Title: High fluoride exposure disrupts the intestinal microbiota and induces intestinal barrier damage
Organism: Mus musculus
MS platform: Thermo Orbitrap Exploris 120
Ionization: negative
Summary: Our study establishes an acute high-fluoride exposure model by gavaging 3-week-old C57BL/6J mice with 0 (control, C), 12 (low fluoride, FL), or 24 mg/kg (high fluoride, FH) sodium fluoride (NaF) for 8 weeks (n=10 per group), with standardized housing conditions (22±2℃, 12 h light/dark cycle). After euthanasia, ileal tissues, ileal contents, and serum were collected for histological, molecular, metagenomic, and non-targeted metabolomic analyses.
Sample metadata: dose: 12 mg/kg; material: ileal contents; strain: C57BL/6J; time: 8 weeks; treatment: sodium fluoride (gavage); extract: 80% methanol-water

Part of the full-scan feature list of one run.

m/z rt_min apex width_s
330.1370 4.22 4.8e5 2
255.1595 4.23 1.6e6 3
556.2940 4.23 9.2e5 4
407.2428 4.23 9.2e5 3
364.1790 4.23 6.3e5 6
340.1753 4.23 5.1e5 2
469.3143 4.23 4.8e5 1
508.3267 4.24 2.6e6 3
269.1387 4.24 1.7e6 3
374.1631 4.24 1.1e6 4
508.7572 4.24 8.7e5 7
511.2850 4.24 5.5e5 3
523.1989 4.24 4.7e5 3
494.2570 4.24 3.2e6 7
586.3375 4.24 1.5e6 3
541.2097 4.24 1.3e6 3
376.1788 4.24 1.3e6 5
487.2712 4.24 6.6e5 3
561.3089 4.24 6.6e5 5
334.1498 4.24 6.4e5 2
907.4855 4.24 1.4e6 3
947.3320 4.24 1.2e6 5
293.0481 4.24 5.5e5 4
643.2389 4.24 3.8e5 2
592.2611 4.25 1.1e6 4
363.2164 4.25 7.2e5 4
535.3059 4.25 4.3e5 1
402.1946 4.25 1.1e6 3
549.3063 4.25 1.1e6 3
412.1785 4.25 9.5e5 4
365.1959 4.25 4.0e5 3
365.2322 4.26 2.3e6 3
213.1127 4.26 1.6e6 2
722.2514 4.26 5.2e5 3
288.1126 4.26 4.0e5 12
647.3414 4.26 6.6e5 3
367.2115 4.26 4.2e5 12
614.2076 4.27 1.2e6 4
537.2694 4.27 9.3e5 3
494.3105 4.27 7.4e5 4
175.0243 4.27 6.8e5 2
317.1419 4.27 5.2e5 3
581.2958 4.27 2.9e6 3
197.8074 4.27 2.7e6 7
492.2421 4.27 1.0e6 6
582.2706 4.27 6.9e5 4
199.9962 4.27 6.8e5 19
515.2356 4.27 6.0e5 4
909.4968 4.27 4.6e5 4
513.2511 4.28 1.9e6 4
368.1525 4.28 9.3e5 4
297.6145 4.28 9.0e5 12
128.5722 4.28 5.0e5 4
478.3163 4.28 2.9e6 4
979.5903 4.28 2.4e6 2
487.3052 4.28 2.3e6 3
195.8104 4.28 2.0e6 7
615.3376 4.28 1.7e6 3
484.2727 4.28 1.1e6 3
533.3105 4.28 8.1e5 2
888.5815 4.28 7.4e5 2
615.2113 4.28 5.4e5 4
506.3113 4.29 1.8e6 2
541.2465 4.29 1.3e6 4
809.3009 4.29 9.5e5 2
257.1752 4.29 9.4e5 3
564.2254 4.29 8.9e5 3
381.2024 4.29 5.7e5 2
631.3317 4.29 5.7e5 2
359.1851 4.29 1.5e6 2
409.1889 4.29 1.4e6 8
199.8045 4.29 1.3e6 7
831.5597 4.29 1.1e6 2
872.5876 4.29 8.9e5 2
527.2956 4.29 5.4e5 2
886.5650 4.29 4.2e5 4
459.1103 4.29 3.8e5 1
443.2558 4.30 2.1e6 2
922.5688 4.30 2.0e6 3
521.2745 4.30 1.2e6 3
815.5656 4.30 1.1e6 2
364.1786 4.30 8.8e5 4
207.9936 4.30 6.1e5 18
400.2692 4.30 5.5e5 2
904.5590 4.30 4.7e5 5
393.2268 4.30 4.7e5 3
525.2151 4.30 4.1e5 2
457.2348 4.30 8.9e5 5
559.2934 4.30 7.8e5 6
475.2672 4.30 4.7e5 3
379.1207 4.31 1.8e6 6
508.2908 4.31 1.6e6 2
425.2533 4.31 1.1e6 2
153.8681 4.31 5.9e5 7
328.1216 4.31 5.8e5 3
555.1860 4.31 5.6e5 2
481.1866 4.31 5.4e5 4
511.3264 4.31 1.4e6 3
557.2992 4.31 6.8e5 3
427.1965 4.31 5.7e5 2
527.2672 4.31 2.3e6 6
452.3004 4.31 7.7e5 2
503.3002 4.31 6.8e5 5
500.7595 4.31 4.0e5 3
155.8652 4.31 4.0e5 7
439.2689 4.32 1.6e6 4
977.5739 4.32 1.2e6 2
571.3141 4.32 6.4e5 3
525.2798 4.32 5.5e5 2
441.2484 4.32 5.2e5 2
498.2663 4.32 7.2e5 2
360.2203 4.32 4.4e5 2
635.2626 4.32 3.8e5 2
485.2744 4.33 1.6e6 3
430.2252 4.33 3.8e5 2
562.2103 4.33 1.2e6 2
920.5534 4.33 1.1e6 3
394.1682 4.33 6.8e5 4
868.5569 4.33 6.6e5 1
499.7518 4.33 5.8e5 3
316.1579 4.34 1.6e6 4
809.3005 4.34 1.2e6 2
827.5292 4.34 9.4e5 2
651.3022 4.34 8.5e5 4
500.2922 4.34 5.9e5 6
463.3058 4.34 5.1e5 5
311.1280 4.34 4.8e5 2
374.1268 4.34 4.7e5 2
279.7664 4.34 4.4e5 10
387.2013 4.34 4.2e5 3
565.3008 4.34 1.1e6 2
663.3373 4.34 4.1e5 3
277.7694 4.34 3.9e5 10
225.1126 4.35 9.1e5 2
550.2830 4.35 8.6e5 3
288.6188 4.35 7.8e5 11
509.3110 4.35 7.7e5 4
519.3316 4.35 6.0e5 4
450.2849 4.35 5.3e5 2
441.2398 4.35 4.7e5 2
649.3576 4.35 4.6e5 2
650.2990 4.35 1.7e6 5
271.1544 4.35 9.1e5 2
551.3214 4.35 6.1e5 2
231.9310 4.35 5.8e5 23
585.3279 4.35 4.1e5 2
785.5202 4.35 4.0e5 2
492.2955 4.35 3.8e5 3
813.5483 4.36 1.3e6 3
417.2117 4.36 8.3e5 3
558.3090 4.36 8.0e5 2
379.2478 4.36 1.6e6 2
397.1864 4.36 1.2e6 2
830.5479 4.36 5.6e5 4
465.3215 4.36 5.2e5 7
787.5344 4.36 5.0e5 2
445.2528 4.36 4.7e5 3
384.2206 4.36 3.9e5 2
815.5653 4.37 1.3e6 2
407.2063 4.37 9.5e5 2
431.1371 4.37 9.1e5 4
393.1936 4.37 5.9e5 7
769.4864 4.37 5.6e5 2
430.1894 4.37 4.9e5 3
386.1632 4.37 4.8e5 9
675.2068 4.37 4.7e5 4
461.1261 4.37 3.0e6 2
831.5603 4.37 2.2e6 2
345.2271 4.37 1.5e6 2
540.2991 4.37 1.3e6 3
424.1964 4.37 1.0e6 2
547.3852 4.37 7.8e5 2
803.5291 4.37 7.2e5 2
479.3001 4.37 6.4e5 11
721.2119 4.37 5.9e5 3
390.1947 4.37 4.3e5 5
269.1751 4.37 4.2e5 2
411.2376 4.38 9.0e5 3
785.4824 4.38 8.7e5 2
354.1909 4.38 8.2e5 2
359.1851 4.38 5.5e5 3
377.2322 4.38 5.5e5 3
501.3205 4.38 5.0e5 3
525.2518 4.38 4.4e5 6
510.2886 4.38 3.8e5 3
283.1544 4.38 3.2e6 2
464.3008 4.38 1.1e6 3
789.5136 4.38 6.2e5 2
313.1187 4.39 1.2e6 2
510.2522 4.39 9.9e5 4
128.0098 4.39 6.1e5 23
578.2414 4.39 5.0e5 3
192.9283 4.39 3.7e5 8
871.2796 4.39 1.2e6 3
521.3233 4.39 1.1e6 2
313.1437 4.39 7.5e5 2
503.3365 4.39 7.3e5 3
982.5378 4.39 7.3e5 2
369.2272 4.39 6.9e5 5
585.1451 4.39 4.1e5 3
599.3424 4.39 3.1e6 2
569.3320 4.39 2.9e6 2
610.3588 4.39 1.4e6 2
556.3301 4.39 1.4e6 8
405.1877 4.39 1.3e6 2
594.2375 4.39 1.2e6 3
532.2839 4.39 1.1e6 2
393.2633 4.39 9.8e5 3
614.2447 4.39 8.4e5 2
899.3126 4.39 5.8e5 2
519.2956 4.39 5.2e5 3
509.2760 4.39 4.5e5 2
340.1576 4.39 4.2e5 3
556.2939 4.40 2.8e6 2
539.3213 4.40 1.3e6 2
501.2844 4.40 1.3e6 2
389.1812 4.40 4.2e5 2
440.2102 4.40 4.2e5 3
416.2102 4.40 1.4e6 3
414.1943 4.40 7.2e5 3
539.1940 4.40 5.9e5 1
527.3223 4.40 4.0e5 3
918.5904 4.41 8.4e5 3
491.2618 4.41 7.6e5 4
647.3422 4.41 7.5e5 3
920.5962 4.41 7.4e5 3
907.4869 4.41 4.9e5 5
508.2730 4.41 4.8e5 6
493.3156 4.41 4.3e5 3
486.2695 4.41 1.8e6 3
845.5401 4.41 1.5e6 2
984.5519 4.41 1.2e6 2
552.2975 4.41 1.1e6 4
101.2798 4.41 8.6e5 1
571.2052 4.41 5.7e5 6
509.2570 4.41 5.7e5 3
495.2226 4.41 5.0e5 2
982.5537 4.42 1.1e6 1
391.2474 4.42 1.0e6 2
883.5309 4.42 9.6e5 3
271.0603 4.42 8.1e5 3
902.5955 4.42 8.0e5 1
922.5689 4.42 7.7e5 3
900.5820 4.42 5.9e5 2
584.1154 4.42 5.7e5 3
967.5440 4.42 5.2e5 1
117.3206 4.42 4.3e5 2
437.2529 4.42 4.3e5 2
448.3059 4.42 4.3e5 2
543.2617 4.42 2.9e6 7
848.0575 4.42 2.0e6 2
99.5032 4.42 1.9e6 1
445.2520 4.42 1.9e6 3
590.2445 4.42 1.2e6 4
500.7593 4.42 9.8e5 3
94.1737 4.42 9.7e5 2
994.6237 4.42 8.3e5 2
94.2852 4.42 5.7e5 2
132.9231 4.42 4.4e5 1
799.5357 4.42 4.3e5 2
92.3965 4.43 2.3e6 2
101.2807 4.43 1.9e6 3
867.5375 4.43 1.5e6 3
285.1699 4.43 1.3e6 3
839.5575 4.43 1.2e6 2
92.5079 4.43 1.1e6 1
939.5783 4.43 1.0e6 1
523.1991 4.43 9.2e5 7
508.7571 4.43 8.3e5 3
977.4820 4.43 8.1e5 4
964.5439 4.43 7.6e5 3
572.3490 4.43 7.4e5 2
949.4929 4.43 5.8e5 2
586.1126 4.43 5.3e5 3
884.5875 4.43 5.2e5 1
606.3190 4.43 3.8e5 2
99.5034 4.43 2.7e6 1
829.5451 4.43 2.5e6 3
99.6150 4.43 1.3e6 3
978.6266 4.43 1.2e6 3
90.6191 4.43 1.1e6 1
507.2048 4.43 1.1e6 3
101.3921 4.43 9.6e5 2
391.1784 4.43 9.3e5 9
388.1786 4.43 7.8e5 6
851.5429 4.43 7.0e5 3
90.7307 4.43 6.2e5 2
514.2609 4.43 4.7e5 2
536.3219 4.43 4.3e5 2
99.7263 4.43 4.3e5 3
884.5358 4.43 4.3e5 2
879.4907 4.43 3.9e5 2
225.1490 4.44 1.9e6 3
227.1283 4.44 1.7e6 3
954.5663 4.44 7.8e5 6
475.2665 4.44 6.7e5 3
331.2481 4.44 6.5e5 2
446.2562 4.44 5.5e5 4
917.5026 4.44 4.2e5 3
297.1268 4.44 4.1e5 10
975.4792 4.44 3.1e6 4
525.2149 4.44 2.9e6 3
255.1594 4.44 5.2e5 3
906.5729 4.44 5.1e5 3
816.5206 4.44 3.8e5 2
583.3111 4.45 3.2e6 3
937.5704 4.45 1.3e6 3
484.2725 4.45 6.2e5 4
951.5457 4.45 5.7e5 5
426.1943 4.45 4.8e5 8
410.2878 4.45 4.5e5 3
813.5498 4.45 1.8e6 4
671.2734 4.45 1.4e6 4
517.3160 4.45 1.3e6 3
673.2899 4.45 9.7e5 4
426.2844 4.45 6.5e5 2
533.2414 4.45 6.3e5 4
283.1905 4.45 4.5e5 2
730.4185 4.45 4.4e5 2
332.1528 4.45 4.1e5 2
242.1754 4.46 1.7e6 2
976.6124 4.46 1.3e6 2
244.1549 4.46 9.2e5 3
208.0770 4.46 6.6e5 18
424.1780 4.46 4.7e5 3
509.3105 4.46 3.9e5 5
402.1949 4.46 3.7e5 5
992.5050 4.46 1.6e6 4
341.0723 4.46 1.5e6 7
604.3030 4.46 8.0e5 2
992.6071 4.46 7.0e5 2
473.2899 4.46 6.9e5 2
889.4759 4.46 4.1e5 2
668.2521 4.46 7.7e5 2
295.6082 4.46 5.7e5 3
207.9937 4.46 4.2e5 5
479.3005 4.46 3.9e5 5
496.3262 4.47 1.5e6 2
462.2850 4.47 1.3e6 5
509.2175 4.47 1.2e6 7
547.2683 4.47 8.2e5 7
121.8103 4.47 7.7e5 6
135.8945 4.47 5.8e5 8
401.2317 4.47 5.0e5 2
386.2362 4.47 4.9e5 3
565.3011 4.47 4.6e5 3
950.5308 4.47 3.9e5 3
551.2804 4.47 3.9e5 2
251.0952 4.47 2.7e6 4
508.3269 4.47 2.0e6 2
491.2384 4.47 7.8e5 6
487.1630 4.47 6.8e5 6
488.2025 4.47 4.5e5 2
550.3094 4.47 4.0e5 3
507.3312 4.47 4.0e5 5
521.3112 4.47 3.9e5 3
894.5096 4.48 2.8e6 6
554.3148 4.48 1.5e6 13
447.2378 4.48 4.4e5 6
969.5583 4.48 4.3e5 3
353.2321 4.48 4.3e5 3
330.1371 4.48 2.5e6 3
313.1186 4.48 1.1e6 3
199.8045 4.48 7.8e5 5
429.1570 4.48 7.7e5 4
430.0623 4.48 6.3e5 3
199.9962 4.48 5.6e5 5
818.3796 4.48 4.6e5 3
197.8075 4.49 1.5e6 5
377.1051 4.49 1.2e6 8
589.1618 4.49 1.1e6 5
549.3062 4.49 1.1e6 3
392.2281 4.49 8.2e5 3
753.5134 4.49 7.1e5 3
472.2437 4.49 5.2e5 5
447.1685 4.49 4.0e5 3
365.2321 4.49 1.9e6 3
365.2092 4.49 1.1e6 3
333.0893 4.49 9.8e5 2
441.2397 4.49 7.1e5 3
366.1733 4.49 6.7e5 3
555.3185 4.49 6.1e5 14
703.2382 4.50 3.0e6 2
415.0478 4.50 9.6e5 2
368.1524 4.50 9.3e5 5
360.1080 4.50 9.1e5 2
297.1124 4.50 8.6e5 2
277.7695 4.50 7.3e5 4
503.3002 4.50 5.2e5 2
457.2613 4.50 5.0e5 4
551.3209 4.50 4.2e5 3
461.2895 4.50 3.8e5 3
318.1735 4.50 1.1e6 4
809.5187 4.50 5.0e5 3
252.0727 4.50 4.4e5 6
192.9283 4.50 4.2e5 3
221.0848 4.51 2.7e6 12
481.3158 4.51 9.2e5 3
499.2707 4.51 9.0e5 2
503.3359 4.51 8.1e5 3
